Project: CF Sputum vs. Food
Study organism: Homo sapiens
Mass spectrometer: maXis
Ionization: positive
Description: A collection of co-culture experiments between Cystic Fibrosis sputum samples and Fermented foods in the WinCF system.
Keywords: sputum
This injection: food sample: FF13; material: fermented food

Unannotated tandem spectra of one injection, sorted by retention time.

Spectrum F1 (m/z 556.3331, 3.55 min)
113.062:14 140.074:10 148.061:11 166.093:12 171.080:11 174.138:9 185.166:51 186.176:9 211.143:11 213.160:48 214.161:13 215.142:9 225.122:10 231.097:100 232.098:19 241.077:9 277.188:10 298.176:10 342.942:9 343.199:9 344.186:11 358.189:9 369.178:10 385.659:9 399.185:9 404.713:9 412.294:9 490.252:11

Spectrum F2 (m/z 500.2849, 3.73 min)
86.095:11 88.035:9 101.083:9 120.084:9 132.081:9 169.137:11 171.107:11 184.109:10 185.167:12 187.087:16 208.135:10 213.138:13 215.140:100 226.855:9 228.054:9 231.172:10 241.135:13 245.965:10 258.160:32 269.172:11 290.116:12 320.214:10 357.670:12 360.103:9 368.152:9 383.142:10 384.170:10 470.151:9

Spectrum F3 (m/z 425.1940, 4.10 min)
86.062:11 107.087:15 108.050:11 110.095:11 140.068:11 149.063:14 159.041:27 175.041:16 176.071:30 177.054:21 180.002:12 184.981:12 188.128:13 190.088:28 193.999:13 213.093:12 215.103:19 219.020:12 224.097:12 225.113:12 232.134:100 250.143:15 291.099:11 295.006:12 296.065:12 319.858:15 336.113:11 390.154:12

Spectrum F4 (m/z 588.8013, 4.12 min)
120.079:48 126.053:13 129.099:17 136.073:19 157.094:27 169.093:11 182.081:24 205.096:15 211.145:12 227.134:12 231.145:12 253.121:21 257.140:12 262.154:15 264.128:18 286.140:17 287.140:16 354.202:12 386.173:18 410.191:14 433.212:16 437.202:22 479.921:13 534.258:100 535.255:30 536.260:13 543.958:12 584.328:11

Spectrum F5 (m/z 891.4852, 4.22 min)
173.125:21 213.087:40 267.138:24 298.175:51 326.169:59 327.172:43 395.195:17 413.199:23 425.236:56 426.249:23 480.284:31 499.290:21 508.280:35 526.288:68 572.327:22 597.359:24 607.345:49 608.346:17 625.357:74 625.502:20 626.355:49 655.351:20 691.364:100 692.369:42 693.373:22 772.419:43 773.429:23 891.483:47

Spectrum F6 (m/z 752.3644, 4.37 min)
86.098:23 87.100:17 104.067:17 119.003:15 120.083:23 143.118:19 187.109:14 189.071:24 199.181:23 240.133:15 258.891:17 275.142:18 286.139:16 320.125:100 320.162:19 321.127:20 387.202:30 388.202:20 405.216:50 406.211:23 417.173:20 433.212:24 434.208:23 455.289:22 519.224:17 537.254:20 555.263:17 752.368:36

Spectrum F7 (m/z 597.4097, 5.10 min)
89.993:15 133.002:14 175.144:15 209.172:14 227.136:15 239.244:15 241.200:15 309.201:13 337.199:17 337.255:15 355.174:14 366.167:15 392.143:13 411.383:20 412.285:100 413.288:19 414.289:14 430.292:19 430.348:14 431.298:15 472.965:15 486.260:17 487.251:13 504.263:58 504.335:20 505.268:35 522.266:16 522.297:13

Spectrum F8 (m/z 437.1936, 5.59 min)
106.076:14 113.064:16 120.082:13 136.066:12 151.110:10 163.036:11 185.022:11 191.040:13 196.176:10 209.083:11 214.996:12 219.182:14 239.158:13 246.980:16 271.165:14 289.072:11 310.682:11 313.125:13 315.126:10 352.162:13 357.272:12 379.126:11 388.417:14 389.240:14 391.872:14 418.826:14 419.197:10 437.193:100

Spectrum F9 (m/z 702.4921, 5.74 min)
106.086:4 117.092:4 143.964:4 164.925:3 216.056:4 219.208:4 237.109:4 264.163:3 286.270:5 288.149:3 288.289:100 288.335:10 289.293:12 290.267:6 290.296:5 355.977:3 359.224:3 420.239:3 423.178:3 437.194:6 441.144:4 447.782:3 473.160:3 482.825:4 531.338:4 535.299:4 573.105:4 591.572:4

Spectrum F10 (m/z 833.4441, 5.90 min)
184.072:42 269.133:11 277.215:10 282.278:9 283.020:8 283.696:9 303.229:7 353.275:7 409.152:8 410.214:8 414.242:7 419.237:9 435.254:10 435.406:7 437.194:100 438.193:32 444.336:9 453.189:12 461.118:7 530.143:7 557.110:7 568.883:7 578.519:10 599.538:7 621.160:8 633.662:8 647.558:7 776.814:7

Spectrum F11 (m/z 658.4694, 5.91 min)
119.086:9 143.040:9 151.110:8 159.925:14 228.977:8 231.998:11 244.262:100 245.268:9 246.128:8 246.262:8 249.056:9 304.283:8 305.219:8 306.168:7 306.906:9 321.165:8 345.203:10 397.179:8 400.211:9 419.238:9 423.182:8 424.205:8 437.200:14 439.231:8 479.194:7 531.128:11 557.261:9 605.002:7

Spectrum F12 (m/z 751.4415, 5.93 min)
101.075:6 107.081:5 119.085:9 144.936:4 184.071:5 217.868:5 220.192:4 258.159:5 288.295:4 304.284:7 324.927:5 335.223:5 336.290:5 337.236:16 338.155:4 338.242:5 371.191:5 415.211:5 416.213:8 434.150:5 436.311:5 437.193:100 437.296:5 438.199:27 439.201:10 473.139:4 607.552:7 666.384:5

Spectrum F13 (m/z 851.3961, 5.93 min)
109.102:17 119.082:14 126.057:13 135.081:13 184.075:15 204.095:12 238.182:13 305.240:14 342.872:13 363.226:13 415.222:20 416.211:14 423.180:23 428.227:13 431.078:13 437.194:100 438.202:16 439.193:16 461.310:16 516.768:14 543.619:16 569.110:24 574.134:19 592.550:16 593.600:16 707.623:16 788.832:15 808.005:13

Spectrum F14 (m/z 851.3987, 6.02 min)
119.086:6 135.080:6 184.072:5 246.980:5 298.962:4 299.371:5 335.219:4 351.259:5 382.143:5 410.290:5 416.211:5 417.229:5 436.186:5 437.192:100 437.252:5 438.084:6 438.197:34 439.197:20 441.194:4 473.173:4 530.939:6 573.067:4 596.033:5 662.648:4 683.481:4 700.907:4 770.830:6 802.980:4

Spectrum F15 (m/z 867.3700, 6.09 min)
146.051:7 185.043:18 225.014:7 267.199:9 267.267:7 284.872:8 294.221:8 298.248:8 312.208:8 321.191:9 351.189:7 367.020:7 393.323:9 422.234:8 437.199:16 449.221:7 453.167:100 454.172:50 454.230:9 455.163:16 456.169:10 456.226:8 563.079:7 603.545:10 605.549:11 683.564:8 696.241:8 768.965:7

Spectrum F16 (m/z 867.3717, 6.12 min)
96.094:6 135.006:6 207.993:5 263.237:7 284.027:5 303.229:5 317.056:6 339.245:6 339.941:5 341.298:5 351.151:5 373.215:5 375.168:6 404.948:5 437.204:14 438.198:5 439.213:7 451.377:5 453.167:100 454.173:21 455.166:7 456.169:5 532.021:5 600.404:5 604.801:6 606.547:9 673.168:5 763.332:5

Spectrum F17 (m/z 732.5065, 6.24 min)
120.081:14 137.060:16 139.114:13 178.863:12 184.071:23 207.247:12 229.196:11 296.342:13 300.291:19 307.156:13 316.271:21 316.323:57 317.325:24 318.264:12 318.299:100 319.302:24 339.253:12 388.025:12 437.195:32 438.210:20 453.164:11 458.245:16 469.121:12 535.792:13 562.165:13 586.208:11 676.882:13 683.039:12

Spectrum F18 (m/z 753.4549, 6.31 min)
100.084:7 109.109:7 138.051:7 142.110:8 164.002:8 170.070:6 228.183:7 264.268:6 277.175:7 288.990:7 335.221:7 337.208:7 337.239:14 339.250:21 352.942:7 354.905:6 357.817:6 437.194:100 437.243:8 437.961:7 438.193:51 439.189:13 445.310:7 553.812:7 576.136:6 640.380:7 659.188:6 702.893:6

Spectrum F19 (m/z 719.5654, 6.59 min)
87.053:9 126.055:7 165.106:8 173.020:8 184.072:100 184.111:8 185.071:18 197.093:8 239.284:10 241.225:9 268.272:10 307.223:21 309.301:8 313.267:8 334.244:10 339.186:10 359.191:8 411.225:8 419.188:8 437.187:14 482.218:9 505.229:8 543.315:10 545.321:8 548.264:8 577.518:48 578.524:36 605.549:10

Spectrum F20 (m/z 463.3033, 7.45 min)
82.062:10 87.042:11 112.047:11 118.062:8 124.997:8 127.038:9 128.069:8 132.096:11 135.115:14 140.081:8 142.057:9 148.073:9 166.073:8 177.004:10 184.074:34 184.100:10 186.088:8 193.026:8 207.204:8 288.115:8 291.197:9 294.248:9 319.231:11 329.204:8 343.302:8 379.679:15 417.293:16 463.303:100

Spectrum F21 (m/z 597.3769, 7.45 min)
118.086:5 133.107:5 185.078:5 188.018:6 223.110:5 258.293:5 279.147:6 301.107:6 301.141:47 315.147:5 318.892:5 318.941:6 319.223:100 320.228:20 320.274:5 321.200:15 321.237:28 323.169:6 331.173:5 333.285:5 341.206:5 445.266:6 477.311:5 507.594:6 509.269:7 595.380:91 595.504:5 597.384:9

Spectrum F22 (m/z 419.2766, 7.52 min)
85.098:8 102.089:9 112.051:10 121.070:7 126.138:11 133.050:9 135.069:7 136.073:7 139.110:11 140.993:10 156.074:8 173.057:7 184.074:8 185.049:9 185.083:9 197.127:7 205.041:8 209.115:7 226.942:8 241.194:7 269.260:7 280.308:7 281.190:8 291.279:8 293.137:18 324.257:7 412.100:8 419.276:100

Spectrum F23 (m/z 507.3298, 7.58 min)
104.107:7 154.981:6 164.114:7 171.070:10 184.074:11 189.160:5 199.118:5 218.082:7 219.099:6 228.204:5 243.124:7 261.212:6 277.208:5 287.138:5 307.249:6 321.221:6 335.033:5 368.327:5 381.245:6 383.188:5 391.266:5 413.320:6 425.299:6 432.201:6 447.269:5 492.085:5 505.340:6 507.329:100

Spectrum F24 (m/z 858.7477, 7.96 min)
109.102:13 138.053:13 144.069:14 177.113:14 181.989:13 184.072:33 204.088:29 253.071:13 283.028:22 321.238:45 322.241:23 347.748:29 370.888:12 455.182:14 550.300:13 560.500:100 561.506:37 578.536:15 579.540:22 580.534:22 603.614:15 618.359:12 673.614:13 675.628:17 676.631:39 742.562:16 782.541:14 855.650:14

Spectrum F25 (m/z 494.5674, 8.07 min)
95.085:16 122.070:12 141.071:16 155.070:13 156.074:12 184.072:19 208.933:14 209.158:12 227.205:20 238.108:17 250.111:12 270.324:16 283.703:17 289.244:15 302.171:14 312.331:21 313.259:12 339.219:16 364.750:17 401.225:13 417.330:14 424.360:11 431.346:13 450.275:12 462.258:16 479.346:14 492.292:13 494.567:100

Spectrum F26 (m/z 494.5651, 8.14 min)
99.116:8 109.142:9 112.085:9 121.069:9 135.085:8 145.053:10 184.071:10 188.117:9 195.183:11 223.125:9 224.082:9 235.166:10 267.150:11 270.283:8 270.316:13 285.006:8 285.228:8 295.187:8 311.832:9 343.262:9 371.290:9 413.321:11 416.372:8 436.265:8 440.752:11 492.320:9 492.392:9 494.564:100

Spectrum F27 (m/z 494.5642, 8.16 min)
81.067:11 121.068:11 124.997:11 139.024:9 144.078:9 149.026:11 173.022:9 184.072:18 185.073:12 189.162:9 197.120:9 205.198:9 220.109:9 237.020:9 239.093:8 244.257:12 250.139:11 258.133:11 263.130:10 270.330:9 284.181:11 292.243:10 331.187:10 335.251:9 384.228:9 449.280:13 477.432:9 494.566:100

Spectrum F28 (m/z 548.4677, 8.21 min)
155.030:15 181.071:14 184.074:23 186.178:11 197.124:12 219.174:37 220.175:18 220.199:26 262.251:13 266.216:11 270.277:74 270.319:12 271.279:24 272.296:13 273.188:11 279.104:13 288.295:13 303.139:11 353.256:11 366.255:20 367.283:12 369.385:12 381.351:12 399.178:11 471.299:19 545.141:14 545.419:12 548.464:100

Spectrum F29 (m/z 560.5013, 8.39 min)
127.157:14 129.068:14 151.073:17 159.116:12 163.115:12 184.078:16 195.822:13 219.174:45 236.173:12 252.025:15 264.261:12 270.177:14 270.282:37 279.150:12 290.228:14 293.250:12 304.259:14 305.206:12 317.204:12 321.209:25 325.245:14 346.311:13 421.364:12 431.416:13 450.343:13 515.299:18 546.476:14 560.498:100

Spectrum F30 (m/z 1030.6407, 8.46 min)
139.109:10 140.079:12 184.074:10 283.264:9 283.988:11 290.087:10 328.293:10 353.660:11 391.282:10 392.136:9 435.319:9 494.568:11 537.351:8 576.585:9 601.521:9 631.623:8 663.309:10 683.493:8 690.391:8 725.557:19 726.562:12 757.555:9 820.544:9 839.626:9 931.672:9 944.482:9 1026.639:8 1030.650:100
